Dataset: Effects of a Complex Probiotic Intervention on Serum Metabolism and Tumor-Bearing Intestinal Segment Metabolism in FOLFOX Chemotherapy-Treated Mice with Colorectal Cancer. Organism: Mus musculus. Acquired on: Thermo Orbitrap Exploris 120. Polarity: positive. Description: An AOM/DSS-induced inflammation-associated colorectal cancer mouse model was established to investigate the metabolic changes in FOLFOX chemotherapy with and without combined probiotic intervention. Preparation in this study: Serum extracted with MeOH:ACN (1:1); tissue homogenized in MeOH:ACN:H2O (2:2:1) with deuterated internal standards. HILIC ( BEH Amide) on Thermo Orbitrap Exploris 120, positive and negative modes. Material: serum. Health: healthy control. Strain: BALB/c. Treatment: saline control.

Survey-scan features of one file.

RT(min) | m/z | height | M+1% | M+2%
0.74 | 170.071 | 8.0e5 | - | -
0.74 | 246.134 | 7.8e5 | - | -
0.74 | 130.086 | 6.5e5 | - | -
0.74 | 300.290 | 5.6e5 | - | -
0.74 | 198.185 | 5.3e5 | - | -
0.74 | 767.542 | 5.3e5 | - | -
0.74 | 85.076 | 5.0e5 | - | -
0.74 | 511.304 | 4.5e5 | - | -
0.74 | 147.055 | 3.7e5 | - | -
0.74 | 72.081 | 3.6e5 | - | -
0.74 | 174.079 | 2.8e5 | - | -
0.74 | 186.066 | 2.8e5 | - | -
0.74 | 118.086 | 2.6e5 | - | -
0.74 | 345.135 | 2.4e5 | - | -
0.74 | 521.420 | 2.1e5 | - | -
0.74 | 777.622 | 1.8e5 | - | -
0.74 | 181.108 | 1.7e5 | - | -
0.74 | 482.294 | 1.7e5 | - | -
0.74 | 251.176 | 1.4e5 | - | -
0.74 | 487.801 | 1.3e5 | - | -
0.75 | 175.087 | 1.6e6 | - | -
0.75 | 167.093 | 1.1e6 | - | -
0.75 | 154.053 | 6.7e5 | - | -
0.75 | 272.186 | 4.9e5 | - | -
0.75 | 140.082 | 4.2e5 | - | -
0.75 | 475.284 | 4.1e5 | - | -
0.75 | 148.060 | 3.8e5 | - | -
0.75 | 493.293 | 3.5e5 | - | -
0.75 | 881.505 | 3.5e5 | 56 | -
0.75 | 122.071 | 3.3e5 | - | -
0.75 | 828.554 | 3.3e5 | - | -
0.75 | 81.045 | 3.2e5 | - | -
0.75 | 199.181 | 2.3e5 | - | -
0.75 | 121.032 | 2.2e5 | - | -
0.75 | 228.123 | 1.9e5 | - | -
0.75 | 510.291 | 1.9e5 | - | -
0.75 | 124.087 | 1.5e5 | - | -
0.75 | 577.483 | 1.5e5 | - | -
0.75 | 672.526 | 1.4e5 | - | -
0.76 | 171.149 | 7.1e5 | - | -
0.76 | 149.071 | 5.8e5 | - | -
0.76 | 500.305 | 5.3e5 | - | -
0.76 | 181.097 | 3.8e5 | - | -
0.76 | 132.102 | 3.2e5 | - | -
0.76 | 526.432 | 2.7e5 | - | -
0.76 | 344.316 | 2.6e5 | - | -
0.76 | 465.788 | 2.4e5 | - | -
0.76 | 517.331 | 1.8e5 | - | -
0.76 | 503.410 | 1.6e5 | - | -
0.76 | 228.196 | 1.3e5 | - | -
0.76 | 288.253 | 1.3e5 | - | -
0.76 | 275.049 | 1.2e5 | - | -
0.78 | 774.565 | 1.6e6 | 48 | -
0.78 | 172.087 | 8.1e5 | - | -
0.78 | 140.118 | 5.1e5 | - | -
0.78 | 307.108 | 4.2e5 | - | -
0.78 | 188.082 | 3.8e5 | - | -
0.78 | 245.096 | 3.4e5 | - | -
0.78 | 189.066 | 3.4e5 | - | -
0.78 | 219.077 | 3.2e5 | - | -
0.78 | 865.529 | 3.2e5 | 38 | -
0.78 | 101.071 | 2.0e5 | - | -
0.78 | 162.055 | 1.9e5 | - | -
0.78 | 909.534 | 1.9e5 | - | -
0.78 | 337.274 | 1.8e5 | - | -
0.78 | 827.561 | 1.8e5 | - | -
0.78 | 309.124 | 1.6e5 | - | -
0.78 | 867.542 | 1.3e5 | - | -
0.79 | 88.076 | 1.5e6 | - | -
0.79 | 178.071 | 7.9e5 | - | -
0.79 | 125.071 | 7.9e5 | - | -
0.79 | 84.044 | 3.2e5 | - | -
0.79 | 445.289 | 3.0e5 | - | -
0.79 | 771.487 | 2.6e5 | - | -
0.79 | 814.536 | 2.3e5 | - | -
0.79 | 110.071 | 2.3e5 | - | -
0.79 | 242.175 | 1.7e5 | - | -
0.79 | 86.287 | 1.4e5 | - | -
0.79 | 185.071 | 1.3e5 | - | -
0.79 | 162.076 | 1.1e5 | - | -
0.80 | 111.055 | 2.6e6 | - | -
0.80 | 108.056 | 1.2e6 | - | -
0.80 | 221.092 | 5.1e5 | - | -
0.80 | 289.031 | 4.5e5 | - | -
0.80 | 282.120 | 2.5e5 | - | -
0.80 | 204.066 | 2.4e5 | - | -
0.80 | 1046.594 | 2.0e5 | - | -
0.80 | 72.044 | 2.0e5 | - | -
0.80 | 232.118 | 1.9e5 | - | -
0.80 | 102.055 | 1.6e5 | - | -
0.81 | 192.048 | 2.4e6 | 11 | -
0.81 | 209.074 | 1.4e6 | 13 | -
0.81 | 207.076 | 4.1e5 | - | -
0.81 | 139.050 | 3.4e5 | - | -
0.81 | 100.039 | 3.4e5 | - | -
0.81 | 791.564 | 2.8e5 | - | -
0.81 | 611.186 | 2.7e5 | - | -
0.81 | 447.311 | 2.3e5 | - | -
0.81 | 326.987 | 2.2e5 | - | -
0.81 | 820.643 | 2.1e5 | 75 | -
0.81 | 509.312 | 2.1e5 | - | -
0.81 | 146.081 | 1.4e5 | - | -
0.81 | 239.149 | 1.3e5 | - | -
0.81 | 205.086 | 1.3e5 | - | -
0.81 | 173.091 | 9.2e4 | - | -
0.82 | 487.299 | 3.8e5 | - | -
0.82 | 308.140 | 3.1e5 | - | -
0.82 | 173.067 | 2.6e5 | - | -
0.82 | 291.113 | 2.5e5 | - | -
0.82 | 311.013 | 2.3e5 | - | -
0.82 | 377.269 | 2.2e5 | - | -
0.82 | 467.302 | 2.2e5 | - | -
0.82 | 678.471 | 1.7e5 | - | -
0.82 | 339.215 | 1.6e5 | - | -
0.83 | 790.557 | 2.5e5 | - | -
0.83 | 174.022 | 2.0e5 | - | -
0.83 | 126.055 | 1.6e5 | - | -
0.83 | 818.632 | 1.4e5 | - | -
0.83 | 128.071 | 1.2e5 | - | -
0.83 | 88.022 | 1.2e5 | - | -
0.83 | 388.141 | 1.2e5 | - | -
0.83 | 161.071 | 9.4e4 | - | -
0.84 | 519.405 | 6.0e5 | 43 | -
0.84 | 102.091 | 2.2e5 | - | -
0.84 | 536.432 | 1.8e5 | - | -
0.84 | 564.463 | 1.5e5 | - | -
0.84 | 98.096 | 1.4e5 | - | -
0.84 | 409.183 | 1.0e5 | - | -
0.84 | 568.341 | 9.5e4 | - | -
0.84 | 854.557 | 9.0e4 | - | -
0.85 | 175.083 | 1.9e6 | - | -
0.85 | 103.050 | 7.7e5 | - | -
0.85 | 237.149 | 5.4e5 | - | -
0.85 | 115.050 | 2.7e5 | - | -
0.85 | 85.040 | 2.3e5 | - | -
0.85 | 257.059 | 1.6e5 | - | -
0.85 | 772.495 | 1.5e5 | - | -
0.85 | 209.023 | 1.4e5 | - | -
0.85 | 509.815 | 1.4e5 | - | -
0.85 | 289.184 | 1.0e5 | - | -
0.85 | 505.426 | 9.9e4 | - | -
0.86 | 197.065 | 1.7e6 | - | -
0.86 | 144.982 | 1.1e6 | - | -
0.86 | 750.566 | 5.8e5 | - | -
0.86 | 177.066 | 4.8e5 | - | -
0.86 | 903.581 | 3.0e5 | - | -
0.86 | 270.113 | 2.4e5 | - | -
0.86 | 235.119 | 2.0e5 | - | -
0.86 | 489.315 | 1.4e5 | - | -
0.86 | 802.628 | 1.3e5 | - | -
0.86 | 166.050 | 1.2e5 | - | -
0.86 | 467.803 | 1.2e5 | - | -
0.86 | 184.003 | 1.2e5 | - | -
0.86 | 102.066 | 1.0e5 | - | -
0.86 | 738.591 | 9.2e4 | - | -
0.87 | 213.038 | 3.8e5 | - | -
0.87 | 533.287 | 2.4e5 | - | -
0.87 | 789.555 | 2.0e5 | - | -
0.87 | 312.217 | 1.6e5 | - | -
0.87 | 132.987 | 1.5e5 | - | -
0.87 | 154.098 | 1.5e5 | - | -
0.87 | 827.565 | 1.3e5 | - | -
0.87 | 290.068 | 1.1e5 | - | -
0.89 | 390.156 | 2.7e5 | - | -
0.89 | 202.217 | 2.1e5 | - | -
0.89 | 311.184 | 2.0e5 | - | -
0.89 | 227.994 | 1.7e5 | - | -
0.89 | 139.123 | 1.5e5 | - | -
0.89 | 88.039 | 1.3e5 | - | -
0.89 | 449.363 | 1.2e5 | - | -
0.89 | 353.231 | 1.0e5 | - | -
0.90 | 213.060 | 7.6e5 | - | -
0.90 | 130.065 | 5.4e5 | - | -
0.90 | 329.140 | 4.4e5 | 21 | -
0.90 | 491.277 | 4.1e5 | - | -
0.90 | 191.077 | 3.2e5 | - | -
0.90 | 627.535 | 2.9e5 | - | -
0.90 | 229.033 | 2.9e5 | - | -
0.90 | 239.164 | 2.4e5 | - | -
0.90 | 97.040 | 2.4e5 | - | -
0.90 | 293.113 | 2.1e5 | - | -
0.90 | 531.270 | 2.1e5 | - | -
0.90 | 176.090 | 1.7e5 | - | -
0.90 | 473.267 | 1.5e5 | - | -
0.90 | 137.107 | 1.4e5 | - | -
0.90 | 829.680 | 1.3e5 | - | -
0.90 | 221.154 | 1.3e5 | - | -
0.90 | 279.232 | 1.2e5 | - | -
0.90 | 326.081 | 1.1e5 | - | -
0.90 | 230.092 | 1.1e5 | - | -
0.90 | 549.261 | 1.1e5 | - | -
0.91 | 146.980 | 5.4e5 | - | -
0.91 | 751.570 | 2.6e5 | - | -
0.91 | 143.082 | 1.9e5 | - | -
0.91 | 357.279 | 1.6e5 | - | -
0.91 | 148.072 | 1.3e5 | - | -
0.91 | 907.528 | 1.2e5 | - | -
0.91 | 856.585 | 1.1e5 | - | -
0.91 | 123.055 | 9.7e4 | - | -
0.91 | 393.225 | 9.1e4 | - | -
0.91 | 343.119 | 8.7e4 | - | -
0.92 | 441.049 | 4.7e5 | - | -
0.92 | 274.958 | 1.9e5 | - | -
0.92 | 175.050 | 1.9e5 | - | -
0.92 | 243.010 | 1.2e5 | - | -
0.92 | 88.051 | 1.1e5 | - | -
0.93 | 145.076 | 1.6e6 | - | -
0.93 | 120.066 | 9.3e5 | - | -
0.93 | 137.046 | 6.7e5 | - | -
0.93 | 457.024 | 6.6e5 | - | -
0.93 | 220.108 | 5.5e5 | - | -
0.93 | 509.288 | 5.1e5 | - | -
0.93 | 524.372 | 3.0e5 | - | -
0.93 | 222.058 | 2.6e5 | - | -
0.93 | 258.984 | 2.4e5 | - | -
0.93 | 496.421 | 1.9e5 | - | -
0.93 | 174.066 | 1.7e5 | - | -
0.93 | 472.997 | 1.7e5 | - | -
0.93 | 547.245 | 1.4e5 | - | -
0.93 | 851.638 | 1.3e5 | - | -
0.93 | 722.568 | 1.1e5 | - | -
0.93 | 351.145 | 1.1e5 | - | -
0.93 | 238.155 | 1.0e5 | - | -
0.93 | 485.288 | 9.5e4 | - | -
0.93 | 729.596 | 8.9e4 | - | -
0.93 | 216.077 | 8.8e4 | - | -
0.93 | 824.614 | 8.1e4 | - | -
0.94 | 130.159 | 6.3e5 | - | -
0.94 | 122.081 | 6.2e5 | - | -
0.94 | 347.150 | 1.2e5 | - | -
0.95 | 289.064 | 6.9e5 | - | -
0.95 | 103.039 | 1.8e5 | - | -
0.95 | 430.377 | 1.1e5 | - | -
0.95 | 141.102 | 8.9e4 | - | -
0.95 | 180.102 | 8.6e4 | - | -
0.95 | 467.277 | 7.8e4 | - | -
0.95 | 883.511 | 6.7e4 | - | -
0.96 | 321.060 | 6.0e5 | - | -
0.96 | 628.539 | 1.2e5 | - | -
0.96 | 500.190 | 1.1e5 | - | -
0.96 | 409.183 | 1.1e5 | - | -
0.96 | 349.130 | 8.2e4 | - | -
0.97 | 151.061 | 7.9e5 | - | -
0.97 | 283.104 | 5.6e5 | - | -
0.97 | 305.086 | 3.9e5 | - | -
0.97 | 757.591 | 1.8e5 | - | -
0.97 | 292.158 | 1.4e5 | - | -
0.97 | 321.123 | 8.7e4 | - | -
0.97 | 192.077 | 6.9e4 | - | -
0.99 | 138.055 | 5.2e5 | - | -
0.99 | 181.028 | 3.4e5 | - | -
0.99 | 226.069 | 1.1e5 | - | -
0.99 | 425.158 | 1.0e5 | - | -
0.99 | 98.060 | 8.6e4 | - | -
0.99 | 537.415 | 8.1e4 | - | -
0.99 | 219.174 | 6.9e4 | - | -
0.99 | 791.630 | 6.2e4 | - | -
1.00 | 114.091 | 5.6e5 | - | -
1.00 | 186.076 | 4.9e5 | - | -
1.00 | 160.060 | 4.2e5 | - | -
1.00 | 158.013 | 2.1e5 | - | -
1.00 | 650.440 | 1.4e5 | - | -
1.00 | 453.344 | 1.1e5 | - | -
1.00 | 70.029 | 1.1e5 | - | -
1.00 | 98.975 | 1.1e5 | - | -
1.00 | 179.064 | 9.1e4 | - | -
1.00 | 512.415 | 8.2e4 | - | -
1.00 | 171.075 | 6.9e4 | - | -
1.01 | 140.002 | 6.6e5 | - | -
1.01 | 90.055 | 3.6e5 | - | -
1.01 | 144.066 | 1.2e5 | - | -
1.01 | 538.484 | 8.8e4 | - | -
1.01 | 893.561 | 7.2e4 | - | -
1.02 | 517.205 | 1.4e5 | - | -
1.03 | 176.071 | 1.8e6 | 10 | -
1.03 | 199.001 | 4.9e5 | - | -
1.03 | 199.999 | 3.0e5 | - | -
1.03 | 257.090 | 2.4e5 | - | -
1.03 | 206.081 | 2.4e5 | - | -
1.03 | 165.051 | 2.2e5 | - | -
1.03 | 273.064 | 1.9e5 | - | -
1.03 | 401.149 | 1.9e5 | - | -
1.03 | 234.101 | 1.5e5 | - | -
1.03 | 139.915 | 1.1e5 | - | -
1.03 | 615.488 | 9.1e4 | - | -
1.03 | 249.087 | 8.2e4 | - | -
1.03 | 395.135 | 6.6e4 | - | -
1.04 | 222.020 | 1.7e6 | 5 | 8
1.04 | 206.046 | 1.3e6 | - | -
1.04 | 233.092 | 3.8e5 | - | -
1.04 | 375.130 | 3.1e5 | - | -
1.04 | 418.165 | 2.4e5 | - | -
1.04 | 158.973 | 2.0e5 | - | -
1.04 | 172.153 | 7.0e4 | - | -
1.05 | 104.107 | 5.4e5 | - | -
1.05 | 200.997 | 1.8e5 | - | -
1.05 | 322.107 | 1.4e5 | - | -
1.05 | 123.941 | 1.0e5 | - | -
1.05 | 107.967 | 9.9e4 | - | -
1.05 | 176.983 | 9.7e4 | - | -
1.05 | 759.224 | 7.4e4 | - | -
1.05 | 195.149 | 7.1e4 | - | -
1.05 | 239.164 | 6.7e4 | - | -
1.06 | 252.003 | 1.5e5 | - | -
1.06 | 74.099 | 1.4e5 | - | -
1.06 | 941.628 | 1.1e5 | - | -
1.06 | 251.103 | 7.9e4 | - | -
1.06 | 277.069 | 7.2e4 | - | -
1.07 | 512.468 | 5.9e5 | 35 | -
1.07 | 174.185 | 3.8e5 | - | -
1.07 | 339.134 | 1.9e5 | - | -
1.07 | 89.071 | 1.5e5 | - | -
1.07 | 293.029 | 1.3e5 | - | -
1.07 | 502.219 | 1.3e5 | - | -
1.07 | 311.074 | 1.2e5 | - | -
1.07 | 584.323 | 1.2e5 | - | -
1.07 | 517.328 | 1.2e5 | - | -
1.07 | 142.035 | 9.7e4 | - | -
1.07 | 233.051 | 8.8e4 | - | -
1.07 | 248.128 | 6.9e4 | - | -
1.09 | 776.558 | 1.7e5 | - | -
1.09 | 613.385 | 1.4e5 | - | -
1.09 | 253.141 | 1.1e5 | - | -
1.09 | 157.975 | 1.0e5 | - | -
1.09 | 272.259 | 9.1e4 | - | -
1.09 | 771.572 | 8.7e4 | - | -
1.09 | 750.540 | 8.6e4 | - | -
1.09 | 215.064 | 8.5e4 | - | -
1.09 | 319.119 | 7.2e4 | - | -
1.10 | 249.028 | 4.3e5 | - | -
1.10 | 162.066 | 4.2e5 | - | -
1.10 | 743.575 | 8.9e4 | - | -
1.10 | 322.017 | 7.5e4 | - | -
1.11 | 136.062 | 7.8e5 | - | -
1.11 | 87.055 | 2.5e5 | - | -
1.11 | 375.037 | 1.8e5 | - | -
1.11 | 289.092 | 1.1e5 | - | -
1.11 | 527.436 | 8.0e4 | - | -
1.11 | 468.390 | 6.9e4 | - | -
1.12 | 324.060 | 7.0e5 | - | -
1.12 | 243.098 | 5.4e5 | - | -
1.12 | 554.325 | 4.1e5 | 29 | -
1.12 | 475.200 | 3.6e5 | - | -
1.12 | 331.205 | 3.5e5 | - | -
1.12 | 204.086 | 2.6e5 | - | -
1.12 | 229.122 | 2.5e5 | - | -
1.12 | 416.301 | 2.1e5 | - | -
1.12 | 409.200 | 2.0e5 | - | -
1.12 | 491.173 | 1.7e5 | - | -
1.12 | 351.134 | 1.7e5 | - | -
1.12 | 113.046 | 1.6e5 | - | -
1.12 | 213.077 | 1.5e5 | - | -
1.12 | 300.035 | 1.4e5 | - | -
1.12 | 239.139 | 1.3e5 | - | -
1.12 | 266.010 | 1.3e5 | - | -
1.12 | 213.149 | 1.3e5 | - | -
1.12 | 829.621 | 1.3e5 | - | -
1.12 | 583.255 | 1.0e5 | - | -
1.12 | 190.098 | 9.2e4 | - | -
1.12 | 393.225 | 9.0e4 | - | -
1.13 | 129.066 | 1.6e6 | - | -
1.13 | 510.356 | 4.9e5 | 26 | -
1.13 | 424.343 | 4.3e5 | 28 | -
1.13 | 401.266 | 4.2e5 | 31 | -
1.13 | 417.241 | 3.3e5 | - | -
1.13 | 308.085 | 2.8e5 | - | -
1.13 | 127.098 | 2.7e5 | - | -
1.13 | 231.088 | 2.4e5 | - | -
1.13 | 510.452 | 2.3e5 | 45 | -
1.13 | 165.066 | 2.2e5 | - | -
1.13 | 459.225 | 2.0e5 | - | -
1.13 | 304.108 | 2.0e5 | - | -
1.13 | 337.143 | 2.0e5 | - | -
1.13 | 484.436 | 1.8e5 | - | -
1.13 | 132.066 | 1.8e5 | - | -
1.13 | 530.325 | 1.7e5 | - | -
1.13 | 508.341 | 1.6e5 | - | -
1.13 | 288.114 | 1.2e5 | - | -
1.13 | 496.340 | 1.1e5 | - | -
1.13 | 498.452 | 9.7e4 | - | -
1.13 | 259.054 | 9.4e4 | - | -
1.14 | 154.061 | 2.4e6 | 7 | -
1.14 | 286.103 | 2.0e6 | 12 | -
1.14 | 363.217 | 8.1e5 | 22 | -
1.14 | 267.059 | 5.4e5 | - | -
1.14 | 112.050 | 4.0e5 | - | -
1.14 | 335.222 | 2.5e5 | - | -
1.14 | 623.354 | 2.3e5 | - | -
1.14 | 80.948 | 2.0e5 | - | -
1.14 | 540.447 | 1.9e5 | - | -
1.14 | 169.061 | 1.9e5 | - | -
1.14 | 114.893 | 1.6e5 | - | -
1.14 | 317.211 | 1.1e5 | - | -
1.14 | 364.142 | 8.9e4 | - | -
1.15 | 245.077 | 2.0e6 | 10 | -
1.15 | 257.113 | 1.2e6 | 13 | -
1.15 | 203.081 | 6.7e5 | - | -
1.15 | 361.274 | 5.4e5 | 32 | -
1.15 | 570.458 | 3.4e5 | - | -
1.15 | 85.028 | 2.9e5 | - | -
